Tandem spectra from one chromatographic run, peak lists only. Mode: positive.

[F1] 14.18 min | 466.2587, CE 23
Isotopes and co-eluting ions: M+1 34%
mass/charge | height
130.999 | 84
137.990 | 83
215.977 | 90
262.979 | 100
395.768 | 89

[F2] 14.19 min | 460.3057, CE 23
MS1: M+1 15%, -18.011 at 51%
mass/charge | height
86.870 | 100
99.851 | 87
162.124 | 76
222.799 | 81
267.147 | 80
312.763 | 93
375.958 | 81
398.721 | 87
405.049 | 91
414.924 | 90

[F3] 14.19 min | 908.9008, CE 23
mass/charge | height
102.128 | 52
174.167 | 17
211.115 | 21
287.344 | 16
565.557 | 33
607.565 | 100
621.616 | 27

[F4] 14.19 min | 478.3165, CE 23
mass/charge | height
114.031 | 82
163.171 | 95
189.802 | 90
200.237 | 100
365.738 | 93

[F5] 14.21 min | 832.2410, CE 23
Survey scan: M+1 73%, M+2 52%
mass/charge | height
122.065 | 5
171.220 | 5
202.066 | 10
221.084 | 13
239.096 | 12
281.052 | 12
296.182 | 8
299.063 | 20
355.070 | 100
373.083 | 8
415.038 | 10
429.090 | 11
469.474 | 7
781.547 | 6
805.816 | 7

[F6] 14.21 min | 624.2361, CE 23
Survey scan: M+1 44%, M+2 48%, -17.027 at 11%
mass/charge | height
111.992 | 78
128.156 | 71
295.103 | 100
400.852 | 77
571.336 | 80
611.036 | 81

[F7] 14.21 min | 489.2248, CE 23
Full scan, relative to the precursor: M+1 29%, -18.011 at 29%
mass/charge | height
91.857 | 1
129.027 | 1
177.938 | 1
188.862 | 1
377.189 | 2
418.995 | 1
433.250 | 3
489.225 | 100

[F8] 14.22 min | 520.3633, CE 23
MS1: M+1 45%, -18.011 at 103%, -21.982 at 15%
mass/charge | height
89.126 | 75
92.942 | 100
137.054 | 84
188.185 | 92
204.121 | 86
287.710 | 77
294.167 | 96
432.037 | 93

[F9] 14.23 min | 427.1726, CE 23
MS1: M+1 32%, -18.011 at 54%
mass/charge | height
68.049 | 2
73.097 | 2
130.843 | 2
427.172 | 100

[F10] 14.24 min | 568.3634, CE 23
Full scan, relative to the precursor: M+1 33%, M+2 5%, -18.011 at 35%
mass/charge | height
180.056 | 41
457.555 | 43
481.516 | 46
483.272 | 100

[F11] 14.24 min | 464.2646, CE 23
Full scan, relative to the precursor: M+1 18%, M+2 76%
mass/charge | height
61.065 | 100
83.120 | 96
139.166 | 97
403.381 | 99

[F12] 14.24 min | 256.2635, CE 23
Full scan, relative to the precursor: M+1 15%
mass/charge | height
256.186 | 1
256.263 | 100

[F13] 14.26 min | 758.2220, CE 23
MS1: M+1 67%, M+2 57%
mass/charge | height
149.045 | 12
167.055 | 9
184.073 | 8
194.199 | 4
221.084 | 19
225.043 | 12
236.890 | 4
239.094 | 21
281.051 | 41
295.104 | 12
299.062 | 100
341.018 | 12
355.070 | 42
359.028 | 43
415.036 | 46
429.088 | 63
497.764 | 4
503.106 | 45
558.852 | 4
563.079 | 4
710.907 | 5
758.222 | 7

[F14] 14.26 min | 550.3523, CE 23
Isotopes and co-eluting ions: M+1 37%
mass/charge | height
61.063 | 94
62.992 | 85
64.091 | 86
69.103 | 94
88.078 | 94
113.104 | 100
150.078 | 98
165.796 | 83
258.280 | 94
360.842 | 100
382.242 | 92

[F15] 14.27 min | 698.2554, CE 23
mass/charge | height
90.939 | 17
102.128 | 100
221.084 | 32
239.094 | 29
246.824 | 16
295.103 | 45
332.807 | 21
369.122 | 55
509.457 | 49
537.486 | 37

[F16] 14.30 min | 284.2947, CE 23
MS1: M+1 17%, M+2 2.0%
mass/charge | height
284.295 | 100

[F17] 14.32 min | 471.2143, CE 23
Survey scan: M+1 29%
mass/charge | height
74.103 | 3
113.116 | 3
119.966 | 3
237.133 | 5
327.891 | 3
382.464 | 3
410.883 | 3
471.214 | 100

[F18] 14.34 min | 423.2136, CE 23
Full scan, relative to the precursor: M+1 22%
mass/charge | height
74.078 | 1
82.001 | 1
89.059 | 2
125.970 | 1
133.086 | 1
187.901 | 1
253.311 | 1
369.203 | 1
420.307 | 1
423.214 | 100

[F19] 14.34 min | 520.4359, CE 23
mass/charge | height
75.900 | 96
203.262 | 81
248.279 | 100
373.285 | 100
437.859 | 94

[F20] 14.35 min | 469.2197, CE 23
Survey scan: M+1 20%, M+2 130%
mass/charge | height
107.056 | 3
124.945 | 4
127.978 | 4
168.161 | 3
183.932 | 4
212.039 | 3
359.305 | 4
469.220 | 100

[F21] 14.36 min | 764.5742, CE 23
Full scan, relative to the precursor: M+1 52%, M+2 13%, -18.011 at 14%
mass/charge | height
102.128 | 100
150.997 | 5
184.073 | 7
607.393 | 12
663.451 | 24

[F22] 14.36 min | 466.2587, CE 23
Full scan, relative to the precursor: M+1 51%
mass/charge | height
53.937 | 96
111.067 | 100
134.973 | 93
169.064 | 87
292.786 | 96

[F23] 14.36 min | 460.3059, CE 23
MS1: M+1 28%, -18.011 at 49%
mass/charge | height
123.160 | 82
134.006 | 87
138.906 | 96
140.900 | 87
386.887 | 100

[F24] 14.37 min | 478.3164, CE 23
mass/charge | height
55.365 | 90
55.712 | 95
57.224 | 96
63.278 | 88
71.411 | 89
81.700 | 85
97.281 | 93
114.274 | 100
150.486 | 92
271.233 | 88
367.861 | 91
368.798 | 87

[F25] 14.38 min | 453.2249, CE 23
mass/charge | height
57.070 | 4
59.069 | 3
71.086 | 5
81.070 | 10
95.124 | 4
102.025 | 3
155.143 | 4
183.174 | 5
289.051 | 3
376.373 | 4
453.224 | 100

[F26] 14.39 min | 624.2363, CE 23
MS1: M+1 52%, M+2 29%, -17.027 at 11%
mass/charge | height
77.354 | 97
80.038 | 99
94.706 | 90
95.316 | 92
106.293 | 98
138.803 | 93
145.631 | 100
149.388 | 95

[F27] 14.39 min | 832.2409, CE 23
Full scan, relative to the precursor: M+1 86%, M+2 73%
mass/charge | height
221.084 | 12
239.096 | 9
256.253 | 6
281.051 | 13
299.063 | 20
355.070 | 100
360.065 | 6
415.037 | 11
429.090 | 16
503.109 | 9

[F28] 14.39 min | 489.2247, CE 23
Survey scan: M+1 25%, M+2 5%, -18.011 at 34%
mass/charge | height
83.944 | 1
112.020 | 1
179.978 | 1
303.233 | 1
371.282 | 1
377.188 | 3
400.984 | 1
433.251 | 1
489.225 | 100

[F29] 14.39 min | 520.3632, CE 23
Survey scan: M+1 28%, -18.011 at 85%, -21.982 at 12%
mass/charge | height
91.035 | 82
97.041 | 88
148.865 | 89
171.874 | 80
263.965 | 100
332.174 | 78
392.988 | 100
408.000 | 85
408.290 | 87

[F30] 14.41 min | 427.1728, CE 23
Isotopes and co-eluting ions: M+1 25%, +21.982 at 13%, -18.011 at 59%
mass/charge | height
129.138 | 2
427.172 | 100

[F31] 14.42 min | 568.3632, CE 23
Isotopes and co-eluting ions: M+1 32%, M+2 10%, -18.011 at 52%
mass/charge | height
112.846 | 37
113.049 | 43
123.834 | 36
201.093 | 38
240.289 | 42
243.750 | 37
257.049 | 38
262.794 | 35
346.126 | 44
442.510 | 44
483.272 | 100
531.056 | 36

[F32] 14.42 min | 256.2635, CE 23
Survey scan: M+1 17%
mass/charge | height
256.263 | 100

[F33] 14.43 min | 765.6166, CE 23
mass/charge | height
94.111 | 9
102.128 | 100
139.817 | 9
184.073 | 79
323.368 | 10
332.878 | 9
611.127 | 9
664.457 | 19
730.161 | 10

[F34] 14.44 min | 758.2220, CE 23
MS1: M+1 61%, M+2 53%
mass/charge | height
149.045 | 12
167.056 | 10
177.221 | 4
179.110 | 4
184.073 | 12
221.085 | 18
225.043 | 9
230.032 | 5
239.095 | 19
281.051 | 37
295.102 | 10
299.062 | 100
341.019 | 18
355.070 | 45
359.028 | 37
369.121 | 5
415.037 | 48
429.089 | 72
429.832 | 5
503.108 | 56
758.227 | 10

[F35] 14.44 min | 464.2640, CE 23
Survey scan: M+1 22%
mass/charge | height
51.382 | 85
65.023 | 87
72.617 | 86
84.330 | 100
130.759 | 95
135.893 | 99
170.377 | 84
236.563 | 83
323.862 | 82
406.606 | 94

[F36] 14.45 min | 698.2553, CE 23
mass/charge | height
102.128 | 100
214.135 | 15
221.085 | 20
239.095 | 33
295.104 | 49
339.986 | 13
369.122 | 40
397.329 | 20
509.456 | 38
537.485 | 19

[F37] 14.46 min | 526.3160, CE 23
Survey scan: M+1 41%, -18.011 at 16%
mass/charge | height
89.060 | 29
107.967 | 33
109.024 | 24
119.873 | 24
128.923 | 22
327.202 | 31
363.230 | 24
398.103 | 23
441.224 | 100
483.937 | 24
522.871 | 22

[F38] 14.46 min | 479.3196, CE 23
mass/charge | height
176.140 | 100
195.032 | 96

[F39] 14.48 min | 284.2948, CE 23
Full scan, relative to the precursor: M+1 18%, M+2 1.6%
mass/charge | height
284.295 | 100

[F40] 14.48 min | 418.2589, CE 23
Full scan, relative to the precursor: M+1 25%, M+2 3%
mass/charge | height
62.903 | 82
73.010 | 89
84.885 | 91
98.933 | 88
133.927 | 90
197.943 | 100
408.488 | 88

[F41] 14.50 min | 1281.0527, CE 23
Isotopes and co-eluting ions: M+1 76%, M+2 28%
mass/charge | height
147.117 | 12
161.133 | 16
197.081 | 40
355.877 | 11
369.351 | 100
612.780 | 11
744.110 | 13

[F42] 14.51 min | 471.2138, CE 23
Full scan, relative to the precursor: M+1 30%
mass/charge | height
72.885 | 3
99.120 | 3
102.964 | 3
135.081 | 3
237.134 | 4
360.266 | 3
405.322 | 3
412.932 | 3
471.214 | 100

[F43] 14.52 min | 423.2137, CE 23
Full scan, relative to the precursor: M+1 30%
mass/charge | height
65.977 | 1
67.938 | 1
74.061 | 1
88.922 | 1
89.060 | 1
133.086 | 2
240.082 | 1
276.706 | 1
423.214 | 100

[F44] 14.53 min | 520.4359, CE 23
mass/charge | height
151.982 | 81
168.846 | 94
219.259 | 100
291.853 | 85
320.787 | 96

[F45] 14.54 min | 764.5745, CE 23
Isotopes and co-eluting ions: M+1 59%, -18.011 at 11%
mass/charge | height
95.859 | 5
102.128 | 100
278.832 | 5
310.035 | 7
607.391 | 15
663.454 | 30

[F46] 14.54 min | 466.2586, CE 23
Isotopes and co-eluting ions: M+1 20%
mass/charge | height
117.025 | 78
145.882 | 90
344.075 | 90
436.988 | 100

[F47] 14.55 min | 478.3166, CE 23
mass/charge | height
51.513 | 89
52.443 | 100
52.588 | 93
53.555 | 96
79.373 | 81
196.792 | 98
203.071 | 90
216.782 | 82
287.621 | 91

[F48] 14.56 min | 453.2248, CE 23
mass/charge | height
81.070 | 8
83.086 | 4
102.052 | 4
103.850 | 4
109.033 | 4
116.118 | 5
141.184 | 5
155.143 | 5
183.174 | 9
199.863 | 4
453.224 | 100

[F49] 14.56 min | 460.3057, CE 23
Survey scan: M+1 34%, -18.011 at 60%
mass/charge | height
76.669 | 91
88.602 | 88
104.462 | 78
112.632 | 83
229.601 | 90
282.670 | 100
395.860 | 98

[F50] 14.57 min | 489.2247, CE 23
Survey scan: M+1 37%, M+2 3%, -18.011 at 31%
mass/charge | height
80.998 | 1
85.060 | 1
169.206 | 1
177.133 | 1
231.030 | 1
240.887 | 1
313.088 | 1
347.103 | 1
400.984 | 1
418.997 | 1
433.251 | 1
489.225 | 100

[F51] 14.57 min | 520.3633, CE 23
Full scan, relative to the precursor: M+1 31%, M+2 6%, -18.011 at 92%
mass/charge | height
55.991 | 89
62.639 | 83
70.752 | 94
71.587 | 89
86.160 | 94
160.486 | 84
189.210 | 100
300.060 | 86

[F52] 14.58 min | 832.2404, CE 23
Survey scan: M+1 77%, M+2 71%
mass/charge | height
99.063 | 6
210.092 | 6
214.128 | 6
221.085 | 17
239.095 | 26
281.051 | 11
295.105 | 10
299.061 | 31
355.070 | 100
355.096 | 8
359.028 | 10
415.036 | 20
429.086 | 16
734.369 | 7
804.297 | 7

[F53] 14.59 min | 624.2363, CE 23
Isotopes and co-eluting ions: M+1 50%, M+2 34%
mass/charge | height
167.994 | 77
239.096 | 100
419.746 | 82
461.071 | 89

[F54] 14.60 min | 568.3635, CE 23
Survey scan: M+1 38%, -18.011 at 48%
mass/charge | height
118.047 | 53
169.996 | 48
227.241 | 48
437.123 | 66
483.272 | 100

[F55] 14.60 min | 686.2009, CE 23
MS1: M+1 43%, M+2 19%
mass/charge | height
112.967 | 5
179.902 | 5
221.084 | 12
225.043 | 6
239.095 | 9
241.092 | 9
341.018 | 8
355.070 | 31
356.070 | 20
357.067 | 24
359.028 | 22
360.028 | 8
361.026 | 24
429.087 | 41
430.090 | 29
431.087 | 100
491.053 | 8
686.201 | 15

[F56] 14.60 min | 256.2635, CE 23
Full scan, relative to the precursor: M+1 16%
mass/charge | height
256.263 | 100

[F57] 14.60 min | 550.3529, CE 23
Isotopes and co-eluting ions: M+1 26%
mass/charge | height
94.936 | 84
141.907 | 100
201.963 | 68

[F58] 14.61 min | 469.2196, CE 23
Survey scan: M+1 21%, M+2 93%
mass/charge | height
50.947 | 3
125.976 | 3
148.950 | 3
159.013 | 3
239.220 | 3
270.748 | 3
298.255 | 3
362.381 | 3
370.697 | 4
469.219 | 100

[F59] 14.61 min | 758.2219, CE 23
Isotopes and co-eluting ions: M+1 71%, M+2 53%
mass/charge | height
149.045 | 10
167.055 | 6
184.074 | 7
221.085 | 15
225.043 | 11
239.096 | 14
252.083 | 4
281.051 | 41
286.349 | 4
299.062 | 100
315.794 | 4
341.018 | 7
355.070 | 41
355.093 | 5
359.029 | 42
415.036 | 39
429.089 | 67
503.107 | 54
554.868 | 4
713.320 | 4
729.675 | 4
758.221 | 11

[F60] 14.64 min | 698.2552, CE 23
mass/charge | height
87.898 | 24
102.128 | 96
106.930 | 29
120.070 | 27
143.825 | 23
187.197 | 26
239.096 | 42
241.097 | 29
272.281 | 24
295.104 | 100
299.062 | 27
369.122 | 52
425.362 | 28
485.008 | 28
509.457 | 60
537.488 | 42
647.625 | 24

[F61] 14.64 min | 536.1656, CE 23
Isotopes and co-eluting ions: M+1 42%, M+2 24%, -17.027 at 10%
mass/charge | height
162.106 | 29
281.051 | 54
299.062 | 100
415.035 | 37
503.106 | 35

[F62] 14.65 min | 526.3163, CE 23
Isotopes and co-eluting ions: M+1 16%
mass/charge | height
58.890 | 36
65.041 | 35
71.926 | 44
80.029 | 38
133.086 | 100
327.201 | 74
327.792 | 43
386.245 | 38
396.780 | 57
441.226 | 77

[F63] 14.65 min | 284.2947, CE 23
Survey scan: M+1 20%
mass/charge | height
284.295 | 100

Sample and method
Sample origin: Homo sapiens
MS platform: Thermo Orbitrap Exploris 240
Preparation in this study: Cells washed with PBS, scraped in cold 50% methanol, lipids extracted twice with chloroform, dried, resuspended in methanol:chloroform:isopropanol 1:1:1; reverse-phase C18 UHPLC, Orbitrap Exploris 240, positive mode, full scan with dd-MS2.
Sample: strain: HFF-hTERT fibroblasts; material: cultured fibroblast cells; time: 72 hours post infection; treatment: HCMV infection (TB40/E-GFP)
Study: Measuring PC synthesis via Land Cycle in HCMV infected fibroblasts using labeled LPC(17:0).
